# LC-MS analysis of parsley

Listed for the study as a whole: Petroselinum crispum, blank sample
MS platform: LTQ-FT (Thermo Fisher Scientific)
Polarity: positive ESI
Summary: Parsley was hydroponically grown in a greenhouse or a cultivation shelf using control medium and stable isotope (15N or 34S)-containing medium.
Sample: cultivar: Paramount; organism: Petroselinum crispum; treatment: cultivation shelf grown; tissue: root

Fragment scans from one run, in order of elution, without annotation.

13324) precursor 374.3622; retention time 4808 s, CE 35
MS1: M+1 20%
122.0656	47
326.3817	999
338.3817	63
356.4220	582

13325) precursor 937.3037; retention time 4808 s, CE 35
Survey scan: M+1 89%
415.7733	261
423.3591	228
509.7498	319
519.5175	298
548.7344	310
618.2811	224
661.1353	458
679.5247	303
741.9939	323
781.6649	291
799.3031	347
807.7322	227
809.8691	230
835.1155	234
864.7031	755
879.6589	248
892.7805	343
904.1876	293
916.1220	366
918.1021	303
919.2127	999
919.9927	216

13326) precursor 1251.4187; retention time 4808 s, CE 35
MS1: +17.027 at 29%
704.5630	999
1089.7086	957
1207.1215	523
1220.6411	250
1238.2693	615

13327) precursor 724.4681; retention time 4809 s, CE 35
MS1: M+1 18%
498.4330	999
706.3940	71

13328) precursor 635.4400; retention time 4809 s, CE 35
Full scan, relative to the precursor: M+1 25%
195.1192	33
617.5132	999
618.5222	399

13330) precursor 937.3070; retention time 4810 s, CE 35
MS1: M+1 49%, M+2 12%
691.7857	293
711.8112	142
723.3655	224
740.7572	216
751.6954	177
757.8839	142
770.3905	244
789.5515	288
798.5075	259
799.4269	306
807.5394	233
819.6861	247
833.7062	139
845.1406	248
864.8835	456
879.3765	260
901.1409	266
910.5781	402
918.4796	999
919.4799	384
921.8098	150
927.9737	458

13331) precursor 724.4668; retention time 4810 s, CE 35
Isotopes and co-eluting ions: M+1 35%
235.2985	33
498.4971	999

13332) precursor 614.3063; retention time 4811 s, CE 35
262.9200	115
307.1983	96
385.0876	100
391.3630	107
423.3030	93
427.4323	87
439.1030	151
460.4458	156
475.1730	122
483.6655	132
538.0011	115
539.1014	445
548.3998	98
553.6304	180
554.4861	144
576.9717	197
577.6924	314
579.0961	167
586.7010	107
595.4348	999
596.4482	730
597.0861	175

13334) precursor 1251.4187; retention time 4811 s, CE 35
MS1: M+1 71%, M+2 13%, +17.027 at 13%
467.3528	162
836.2673	922
909.4286	261
940.6434	107
975.3085	434
1011.7107	999
1069.2754	300
1089.5245	608
1105.4812	439
1114.5737	479
1122.3029	383
1129.9078	614
1191.3701	338
1206.1718	284
1207.2258	261
1208.6113	162

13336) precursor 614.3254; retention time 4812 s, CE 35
407.2035	180
435.4034	139
438.8306	187
460.2330	160
481.1653	101
508.3887	76
510.5861	73
521.0905	102
537.8769	101
538.5891	90
539.6100	162
540.3502	121
568.4595	99
572.1735	80
577.7344	322
578.5493	149
582.5120	129
585.7516	87
595.6214	999
596.5618	372
604.5932	446
605.4288	162

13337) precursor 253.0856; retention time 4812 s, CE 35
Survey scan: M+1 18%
105.0184	73
109.0557	67
122.9912	72
128.9457	131
140.9664	55
151.0492	999
152.1534	85
167.0243	59
175.0568	62
189.1182	62
193.1887	57
195.1773	125
197.2433	163
206.8690	92
211.0133	71
217.0941	180
224.1536	86
225.1778	321
234.0472	89
235.2004	575
236.2844	68
238.1496	191

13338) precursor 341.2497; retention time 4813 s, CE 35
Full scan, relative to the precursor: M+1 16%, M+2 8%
307.2459	38
325.3052	999

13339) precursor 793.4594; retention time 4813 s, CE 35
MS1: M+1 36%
409.3201	189
439.3770	86
761.4790	999

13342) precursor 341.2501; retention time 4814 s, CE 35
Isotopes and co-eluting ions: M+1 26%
307.1235	32
324.2691	118
325.3042	999

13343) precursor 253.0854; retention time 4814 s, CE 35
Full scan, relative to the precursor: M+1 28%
125.0869	52
128.9869	97
133.1635	41
151.0049	999
152.0528	95
169.0071	51
175.1456	41
179.1068	93
193.1781	47
195.1857	110
197.0662	290
204.8371	53
207.0055	94
211.1904	58
212.1261	43
217.2115	143
224.0437	71
225.2451	299
235.1194	508
238.1375	154
239.2053	84
244.1481	64

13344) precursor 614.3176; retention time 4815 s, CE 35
335.1760	89
353.2431	110
411.6644	158
474.4797	108
481.3956	100
492.3044	91
513.5705	152
514.6705	92
525.5835	158
531.8827	196
538.3376	285
539.4542	311
549.3534	267
561.6574	127
567.4520	89
568.3887	173
577.6324	489
578.6059	214
595.4217	999
596.3932	917
597.3566	183
605.1090	229

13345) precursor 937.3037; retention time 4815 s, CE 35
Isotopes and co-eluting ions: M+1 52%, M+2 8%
545.3078	153
549.0130	183
660.8719	183
673.9456	168
680.7546	188
721.5692	153
755.5449	190
757.2292	198
764.2467	158
779.7690	205
784.2682	225
799.0975	999
799.7298	190
800.4279	385
817.6393	227
823.3836	359
825.0491	320
859.9030	166
889.9948	163
919.2911	475
919.9094	205
923.5331	171

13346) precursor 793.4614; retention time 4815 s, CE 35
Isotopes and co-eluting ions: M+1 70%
409.3743	262
423.4233	41
439.4453	136
761.5462	999
775.3416	41

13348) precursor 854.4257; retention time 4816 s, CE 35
505.6049	35
547.4916	182
693.6487	224
707.4843	98
725.4963	230
779.5836	121
803.7990	48
810.7083	36
822.2937	37
835.9793	201
836.6008	999

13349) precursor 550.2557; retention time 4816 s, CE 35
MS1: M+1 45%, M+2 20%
403.2870	999
421.2922	56
475.4761	90
531.3987	59
532.5058	69

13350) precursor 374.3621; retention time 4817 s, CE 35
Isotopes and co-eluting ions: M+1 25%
117.9836	94
122.0509	297
221.1339	423
236.2607	330
294.3277	133
312.3715	137
313.3141	51
317.3689	49
329.1349	36
330.3867	56
331.3307	31
338.3826	273
339.3456	102
343.4031	148
357.3769	999
358.2264	122

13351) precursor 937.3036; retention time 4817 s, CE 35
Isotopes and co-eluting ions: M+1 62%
502.5439	153
593.7707	218
597.1988	276
606.7230	246
697.7881	202
711.3734	190
742.2454	203
750.0655	223
772.5600	269
791.8044	320
799.0874	528
799.8014	245
823.2488	311
833.4323	159
855.7189	223
866.7873	138
877.4562	237
878.7192	153
905.7874	196
906.7848	588
919.6215	999
920.4322	539

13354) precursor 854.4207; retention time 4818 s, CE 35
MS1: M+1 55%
505.5350	35
547.3848	138
675.6571	43
693.4694	329
707.4166	146
708.5786	33
725.1709	165
725.9006	58
779.4395	40
793.5540	31
836.4083	999

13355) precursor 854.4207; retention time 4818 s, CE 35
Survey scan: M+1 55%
547.4033	94
548.4941	64
675.5128	37
693.5347	261
694.4896	124
707.5689	91
708.6940	32
725.4122	199
726.4809	66
779.4521	88
780.5197	53
822.5464	41
836.4633	999
837.5772	377

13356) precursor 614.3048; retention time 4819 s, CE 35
261.1225	57
340.8797	57
349.6920	66
425.4749	120
433.4329	62
440.2182	90
443.3861	100
449.3460	63
453.4579	74
483.1678	73
526.7862	64
538.4109	84
539.5869	151
548.4679	69
553.4719	85
555.4072	94
567.7974	112
577.6680	231
578.6229	135
585.5914	63
595.5256	999
596.5710	265

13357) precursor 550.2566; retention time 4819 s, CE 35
368.2174	33
403.2889	999
421.0475	94
475.3946	112
531.4892	54
532.4875	70

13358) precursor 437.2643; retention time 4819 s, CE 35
387.4198	31
391.3515	84
401.4262	32
405.3595	999
418.4593	155
419.2943	138

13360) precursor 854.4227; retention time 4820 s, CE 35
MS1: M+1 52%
547.3107	118
548.4799	55
622.5322	35
693.4789	244
694.5557	118
707.4473	98
708.3729	51
725.3538	125
726.4638	75
779.5558	74
836.4643	999
837.4536	418

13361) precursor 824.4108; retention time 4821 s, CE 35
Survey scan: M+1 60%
398.8407	66
437.2784	74
439.2731	116
507.4141	107
517.4944	195
532.2557	85
549.5673	152
557.4180	100
611.7533	69
627.9791	82
646.3230	76
676.8375	167
695.0850	311
712.8319	67
729.5984	69
751.0533	84
757.7833	84
765.4975	70
788.3947	359
792.5368	104
805.3654	169
806.3868	999

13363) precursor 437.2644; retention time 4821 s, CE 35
239.1930	38
391.3119	70
401.3338	35
404.2542	92
405.3472	999
418.3963	113
419.3457	157
